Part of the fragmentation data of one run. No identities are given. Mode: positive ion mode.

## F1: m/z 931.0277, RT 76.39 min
strong (>30%): 618.689 931.028
medium (5-30%): 352.393 619.692 646.721 647.724 913.018 914.021
weak (<5%): 324.362 338.377 353.396 590.658 604.674 605.677 620.696 622.684 623.687 632.706 650.716 674.752 675.757 915.023

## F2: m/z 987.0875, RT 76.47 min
strong (>30%): 987.083
medium (5-30%): 90.919 95.084 97.060 105.855 112.853 195.785 197.228 237.996 322.826 370.039 399.472 460.903 477.155 619.666 654.373 685.063 697.842 771.312 802.936 821.864 921.305

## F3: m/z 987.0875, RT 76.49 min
strong (>30%): 968.920 970.074
medium (5-30%): 370.381 603.532 631.671 659.732 687.660 861.090
weak (<5%): 649.873 662.902 664.766 677.173 685.673 715.723 734.527 913.119 926.987 937.018 941.227 952.089 957.133 960.260

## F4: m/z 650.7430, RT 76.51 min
strong (>30%): 594.773
medium (5-30%): 576.803

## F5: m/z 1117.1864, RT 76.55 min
strong (>30%): 1052.289 1054.275 1064.335 1082.230 1099.285 1100.335
medium (5-30%): 864.732 999.851 1005.075 1010.240 1029.268 1034.342 1046.264 1050.391 1057.102 1061.174 1061.996 1063.299 1068.228 1088.052 1093.248 1101.466

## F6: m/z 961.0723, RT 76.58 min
strong (>30%): 943.926
medium (5-30%): 577.643 605.633 633.854 661.786 687.785 926.086 944.953
weak (<5%): 356.383 554.593 603.778 604.773 638.910 659.797 660.848 689.804 905.187 906.106 925.376 927.041 929.171 942.428

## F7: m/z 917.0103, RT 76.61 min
strong (>30%): 899.232 900.084
medium (5-30%): 882.127
weak (<5%): 309.276 367.399 549.788 576.760 579.798 591.769 592.652 594.679 603.728 617.588 646.595 647.704 679.005 871.293 873.260 881.024 883.098 885.048 897.975

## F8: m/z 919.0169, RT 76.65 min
strong (>30%): 901.157 902.025
medium (5-30%): 356.415 562.720 590.737 591.730 604.717 619.576 680.814 900.293
weak (<5%): 310.285 605.545 617.518 638.873 647.833 673.847 723.042 842.170 865.419 872.960 884.208 903.140

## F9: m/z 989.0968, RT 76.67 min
strong (>30%): 971.076 972.177
medium (5-30%): 687.794 689.772 715.707
weak (<5%): 371.436 372.452 517.479 540.617 577.718 603.546 605.494 614.525 632.597 661.532 666.843 688.759 701.927 714.983 887.040 947.960 957.252

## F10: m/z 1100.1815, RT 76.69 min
strong (>30%): 1048.342 1066.317 1083.341 1084.329
medium (5-30%): 689.713 715.920 801.962 828.043 1038.379 1065.577
weak (<5%): 327.394 603.622 606.970 687.738 691.858 717.897 800.013 809.398 858.027 1039.310 1045.543 1074.442

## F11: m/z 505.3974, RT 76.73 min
strong (>30%): 487.467 488.311
medium (5-30%): 109.122 192.885 227.108 277.298 281.223 297.323 310.225 351.432 363.426 379.435 389.426 393.322 398.968 413.184 447.291 460.418 470.478 477.456 489.305 497.005

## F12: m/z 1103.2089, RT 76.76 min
strong (>30%): 1085.280
medium (5-30%): 1067.267 1068.358 1086.341
weak (<5%): 1048.237 1050.433 1054.371 1083.552

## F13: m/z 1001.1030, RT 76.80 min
strong (>30%): 983.118 984.176
medium (5-30%): 342.255 621.770 903.086 965.087 966.102
weak (<5%): 482.565 603.828 606.680 623.035 669.784 675.776 678.712 776.721 828.949 880.081 901.952 937.910 941.064 947.824 948.475

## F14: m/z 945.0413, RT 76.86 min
strong (>30%): 927.894
weak (<5%): 225.198 356.436 899.172 910.034 926.346 928.557

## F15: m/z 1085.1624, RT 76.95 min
strong (>30%): 97.100 99.017 115.883 121.156 122.160 146.921 180.815 202.874 239.807 293.053 414.271 465.567 481.897 518.969 524.969 538.553 541.799 584.331 803.724 1011.126 1040.884

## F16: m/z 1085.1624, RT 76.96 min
strong (>30%): 1050.290 1068.279
medium (5-30%): 1032.293 1067.303
weak (<5%): 538.742 832.656 833.856 992.270 1011.408 1012.230

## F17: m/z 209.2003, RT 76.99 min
strong (>30%): 149.091 167.001 191.082
weak (<5%): 139.968

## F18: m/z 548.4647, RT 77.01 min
strong (>30%): 282.293 490.288 530.593 531.565
medium (5-30%): 173.065 237.253 270.243 299.192 396.195 419.439 432.692 458.802 460.515 462.659 475.433 488.365 489.673 491.279 500.397 506.459 512.378 513.518

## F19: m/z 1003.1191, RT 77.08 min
strong (>30%): 985.304 986.189
medium (5-30%): 357.404 512.805 554.615 596.605 638.860 666.911 681.473 796.932 841.575 905.076 945.100 957.079 959.569 962.117 967.220 967.891
weak (<5%): 722.965 831.086 856.207 969.045

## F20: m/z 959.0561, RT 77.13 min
strong (>30%): 959.058
medium (5-30%): 646.721
weak (<5%): 632.705 647.724 650.717 941.048 942.050

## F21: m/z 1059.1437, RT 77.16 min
strong (>30%): 1042.161
medium (5-30%): 1059.142
weak (<5%): 996.168 1006.216 1024.091 1042.851

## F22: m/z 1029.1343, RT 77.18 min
strong (>30%): 1011.270 1012.215
medium (5-30%): 971.355 993.337 994.229 995.012
weak (<5%): 224.979 398.403 423.520 488.486 548.440 633.668 689.926 743.959 872.351 916.060 942.012 969.057 976.099 986.221 998.182 1009.546

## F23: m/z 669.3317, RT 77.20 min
strong (>30%): 295.304 652.291
medium (5-30%): 277.315 340.097 550.944 552.801 651.156
weak (<5%): 165.159 311.326 461.526 474.405 524.474 538.778 551.900 566.726 570.762 571.725 606.015 609.087 610.153 649.584 660.623

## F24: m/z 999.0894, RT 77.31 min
strong (>30%): 981.139 982.136
medium (5-30%): 901.247 955.430 964.243
weak (<5%): 466.698 649.692 673.800 743.013 773.064 814.191 815.086 841.989 861.075 884.226 900.597 924.300 941.668 943.220 953.229 963.120 969.221

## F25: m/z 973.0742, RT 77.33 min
strong (>30%): 338.373 955.397 956.174
medium (5-30%): 356.315 493.660 584.127 590.672 606.602 625.857 649.529 662.767 674.236 688.432 734.754 874.261 876.083 915.118 917.056 937.274 938.162 939.230 941.170

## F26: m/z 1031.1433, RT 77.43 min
strong (>30%): 1014.102
medium (5-30%): 1013.008
weak (<5%): 196.215 354.704 438.762 442.666 460.686 538.678 697.829 797.059 803.094 831.074 882.097 893.187 933.220 936.278 968.407 985.497 987.091 991.441 996.217 1017.399

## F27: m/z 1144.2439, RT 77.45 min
strong (>30%): 1127.349
medium (5-30%): 261.034 481.901 669.584 724.805 880.136 893.641 954.135 1086.203 1090.361 1092.385 1096.258 1101.293 1109.312 1110.325 1113.055 1128.221 1144.253
weak (<5%): 641.404 892.737 1048.300 1075.086

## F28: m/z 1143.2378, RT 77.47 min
strong (>30%): 1125.335
medium (5-30%): 430.453 613.853 662.717 682.902 849.882 856.197 891.644 947.143 971.290 1067.329 1087.136 1090.285 1094.457 1099.946 1101.558 1108.268 1112.222 1115.299 1126.273 1134.475
weak (<5%): 427.288

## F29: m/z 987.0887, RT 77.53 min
strong (>30%): 969.971
medium (5-30%): 631.758 659.747 687.722 968.923
weak (<5%): 225.261 351.308 575.524 601.532 603.767 633.689 669.716 685.827 741.868 818.912 859.142 894.182 951.189 952.113 952.925 967.666 970.848

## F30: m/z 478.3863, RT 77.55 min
strong (>30%): 460.317 461.486
medium (5-30%): 139.168 168.049 180.146 297.314 306.258 334.372 380.664 392.216 418.482 419.443 420.439 422.682 425.483 470.172
weak (<5%): 142.140 288.339 341.419 367.168 446.296 469.421

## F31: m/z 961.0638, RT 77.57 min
strong (>30%): 704.755 943.475 944.127
medium (5-30%): 577.652 605.670 633.595 647.882 661.644 687.701 703.772 915.066 925.969 942.224 945.030
weak (<5%): 356.756 592.424 604.682 631.567 659.703 679.477 689.702 926.937

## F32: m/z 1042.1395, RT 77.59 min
strong (>30%): 1025.325 1026.247
medium (5-30%): 253.095 337.677 687.782 753.854 791.664 867.038 918.865 945.380 984.041 1001.251 1008.068
weak (<5%): 239.224 305.172 342.680 671.549 729.459 775.757 790.564 856.954 1006.161

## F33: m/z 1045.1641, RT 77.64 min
strong (>30%): 1027.130 1028.268
medium (5-30%): 343.293 376.982 506.853 598.385 599.761 616.535 638.949 676.757 716.763 762.679 803.936 833.577 840.654 876.581 948.350 950.177 984.112 985.553 990.273 1005.456

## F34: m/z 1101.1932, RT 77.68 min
strong (>30%): 124.942 201.126 230.278 245.984 300.712 322.763 325.783 369.703 439.282 607.857 649.013 670.297 764.331 775.454 802.473 872.845 1101.194

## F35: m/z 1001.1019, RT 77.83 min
strong (>30%): 983.266 984.209
medium (5-30%): 701.742 966.200 992.659
weak (<5%): 309.301 367.435 590.998 614.768 632.673 653.721 663.619 731.805 745.232 843.237 877.348 929.409 931.930 943.114 943.973 950.431 965.584

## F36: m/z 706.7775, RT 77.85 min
strong (>30%): 282.302 338.359 576.681 577.677
medium (5-30%): 296.324 300.313 352.421 538.602 548.640 552.678 578.674 579.736 594.684 595.624 618.757
weak (<5%): 184.066 310.354 356.409 510.621 549.616 662.899 689.591

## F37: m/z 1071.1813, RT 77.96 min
strong (>30%): 1053.170 1054.110
medium (5-30%): 211.175 300.375 685.753 748.748 877.797 1011.100 1026.608
weak (<5%): 295.255 314.261 323.067 379.359 584.857 761.933 790.855 859.000 983.245 1036.170 1040.342 1041.300 1055.245

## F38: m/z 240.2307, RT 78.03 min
strong (>30%): 180.232 181.174 182.070 222.223 223.267
medium (5-30%): 136.117 141.159 155.163 166.159 177.189 183.212 196.246 197.085 198.156 207.232
weak (<5%): 114.151 132.976 140.173 153.105 179.128 200.025 206.179

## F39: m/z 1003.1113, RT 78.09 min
strong (>30%): 985.296 986.235
medium (5-30%): 378.405 517.655 576.601 592.713 603.795 638.766 664.733 676.153 689.410 702.914 717.566 743.672 747.063 848.953 885.255 915.568 968.427 971.505 973.163 975.170

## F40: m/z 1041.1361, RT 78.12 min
strong (>30%): 1023.147 1024.153
medium (5-30%): 943.170 1005.221 1006.356
weak (<5%): 335.408 390.384 603.696 715.795 784.938 788.465 789.541 814.131 898.184 957.441 964.270 984.045 985.189 997.324 999.036 1003.180 1009.276

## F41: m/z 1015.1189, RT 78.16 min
strong (>30%): 997.072 998.308
medium (5-30%): 227.103 520.867 566.748 573.548 596.746 659.873 700.780 711.696 715.841 735.101 741.752 931.299 954.974 955.911 956.932 959.282 962.199 976.066 980.173 985.287

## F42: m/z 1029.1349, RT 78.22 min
strong (>30%): 1011.381 1012.172
medium (5-30%): 1010.184
weak (<5%): 196.029 211.128 225.145 281.022 348.693 370.337 379.274 434.812 529.541 587.655 655.558 673.862 758.945 818.614 851.885 908.184 983.254 990.888 993.321

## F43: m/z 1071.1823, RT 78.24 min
strong (>30%): 1056.077
medium (5-30%): 1053.668 1054.958
weak (<5%): 221.170 268.304 450.415 505.617 519.123 624.760 703.850 764.592 780.785 822.097 890.909 901.030 1010.092 1013.039 1029.696 1037.020 1038.276 1041.130 1056.691

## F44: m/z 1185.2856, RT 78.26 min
strong (>30%): 1150.291 1167.422 1168.390
medium (5-30%): 358.309 387.325 566.333 605.518 615.643 703.801 788.802 843.135 924.226 1109.422 1116.228 1123.209 1125.023 1126.167 1130.275 1132.377 1137.299 1143.270 1183.103

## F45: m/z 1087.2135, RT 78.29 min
strong (>30%): 1069.338 1070.391
medium (5-30%): 389.310 499.494 523.921 607.849 699.941 718.697 719.686 754.024 773.023 801.894 878.037 958.161 971.773 999.300 1013.497 1017.062 1038.305 1051.286 1052.386 1058.066

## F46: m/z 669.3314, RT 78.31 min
strong (>30%): 295.271 339.942 651.450 652.373
medium (5-30%): 277.332 552.611
weak (<5%): 293.239 296.060 311.241 312.346 367.422 436.216 452.527 487.678 538.975 543.697 550.975 554.063 597.436 641.774 650.267 666.683

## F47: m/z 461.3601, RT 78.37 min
strong (>30%): 85.110 99.102 141.181 155.203 289.000 303.159 307.135 321.179
medium (5-30%): 113.102 149.020 167.035 443.452
weak (<5%): 225.282 286.787 301.976 340.342 401.376 403.371 444.398

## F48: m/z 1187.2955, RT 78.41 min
strong (>30%): 1169.415 1170.466
medium (5-30%): 483.558 852.204 963.424 1091.433 1132.298 1134.549 1138.491 1151.445 1152.307 1171.205 1185.255
weak (<5%): 285.330 451.657 824.066 1037.437 1089.130 1117.515 1150.781 1167.523 1172.612

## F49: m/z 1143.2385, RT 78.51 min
strong (>30%): 1126.286
medium (5-30%): 1125.485 1143.233
weak (<5%): 891.604 943.122 951.023 1046.566 1080.221 1090.262 1108.391 1127.049

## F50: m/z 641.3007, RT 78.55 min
strong (>30%): 267.218 340.080 624.250
medium (5-30%): 249.268 524.657 583.688 623.064
weak (<5%): 173.078 294.926 395.306 406.744 467.132 469.677 481.731 510.787 565.448 581.041 598.578 599.988 603.675 606.173 622.029

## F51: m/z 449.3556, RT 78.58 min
strong (>30%): 85.108 141.145 142.157 289.065 290.111 291.122
medium (5-30%): 86.119 143.179 307.239 308.289 309.240 393.310 431.515 432.511 433.292
weak (<5%): 149.066 150.048 151.132 295.282 309.865 391.352 440.420

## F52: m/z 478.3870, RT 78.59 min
strong (>30%): 102.127 360.838 419.851
medium (5-30%): 103.130 167.993 263.902 304.903 322.914
weak (<5%): 97.094 212.942 220.192 290.798

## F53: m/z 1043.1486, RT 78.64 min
strong (>30%): 1025.263 1026.349
medium (5-30%): 287.008 478.736 687.812 734.726 831.655 901.109 930.267 970.356 974.236 983.305 985.197 997.147 1007.302 1008.310
weak (<5%): 759.100 791.958 827.299 830.552 858.315 925.186

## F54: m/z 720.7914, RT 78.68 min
strong (>30%): 566.714
medium (5-30%): 338.417 594.752 632.833 633.831
weak (<5%): 184.153 300.361 352.429 567.435 576.855 650.844

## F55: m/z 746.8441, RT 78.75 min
strong (>30%): 746.845
weak (<5%): 746.436 746.499 746.557 746.614 747.112 747.173 747.236

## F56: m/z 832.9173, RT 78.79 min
strong (>30%): 184.073 300.325
medium (5-30%): 338.377 832.919
weak (<5%): 124.999 272.294 282.315 296.325 328.358 744.833

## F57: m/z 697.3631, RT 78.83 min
strong (>30%): 323.389 340.100 679.526 680.422
medium (5-30%): 305.351 552.846 580.771 639.566
weak (<5%): 209.221 271.187 397.317 438.417 454.404 469.788 521.452 534.662 566.637 605.129 611.621 667.334 673.085 678.023

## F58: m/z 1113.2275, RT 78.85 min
strong (>30%): 1095.624 1096.329
medium (5-30%): 605.677 743.747 847.955 857.539 859.796 860.707 877.689 955.974 997.976 1066.426 1067.501 1077.233 1078.351 1085.171 1094.435
weak (<5%): 239.277 574.787 586.016 884.663 992.466

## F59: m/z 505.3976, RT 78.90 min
strong (>30%): 447.311 487.423
medium (5-30%): 111.082 167.012 179.097 193.184 235.182 255.119 327.280 345.680 367.748 378.352 379.345 400.277 417.035 421.796 428.319 431.305 463.273 488.527 489.261 496.760

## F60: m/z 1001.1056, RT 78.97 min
strong (>30%): 983.171 984.166
medium (5-30%): 423.449 484.337 602.696 603.873 653.759 687.741 701.171 702.862 717.184 788.986 889.122 902.307 939.198 957.943 965.984 977.468
weak (<5%): 871.282 943.078 962.636 984.954

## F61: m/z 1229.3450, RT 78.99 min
strong (>30%): 1211.448
medium (5-30%): 907.265 1176.492 1193.504 1212.403 1227.458
weak (<5%): 307.235 445.668 621.861 625.844 628.841 636.830 851.791 877.843 992.032 1060.874 1066.942 1132.905 1174.261 1205.313 1210.014 1225.374

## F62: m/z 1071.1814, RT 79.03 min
strong (>30%): 1053.318 1054.237
weak (<5%): 239.138 251.242 252.967 267.197 293.317 309.050 487.677 715.655 740.075 785.809 824.265 853.374 889.810 917.204 978.333 1011.121 1033.451 1044.403 1051.800 1052.545

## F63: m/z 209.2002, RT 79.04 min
strong (>30%): 149.044 167.025 191.065
medium (5-30%): 182.162
weak (<5%): 153.190 167.955

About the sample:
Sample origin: Homo sapiens
Acquired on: LTQ Orbitrap Velos
Time: 24 h
Material: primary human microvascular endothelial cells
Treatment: icMERS-CoV infection
Extract: MPLEx chloroform phase (lipids)
Method: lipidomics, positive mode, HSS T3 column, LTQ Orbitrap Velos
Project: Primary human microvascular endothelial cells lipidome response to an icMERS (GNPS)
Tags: omics, lipidomics, MERS-CoV
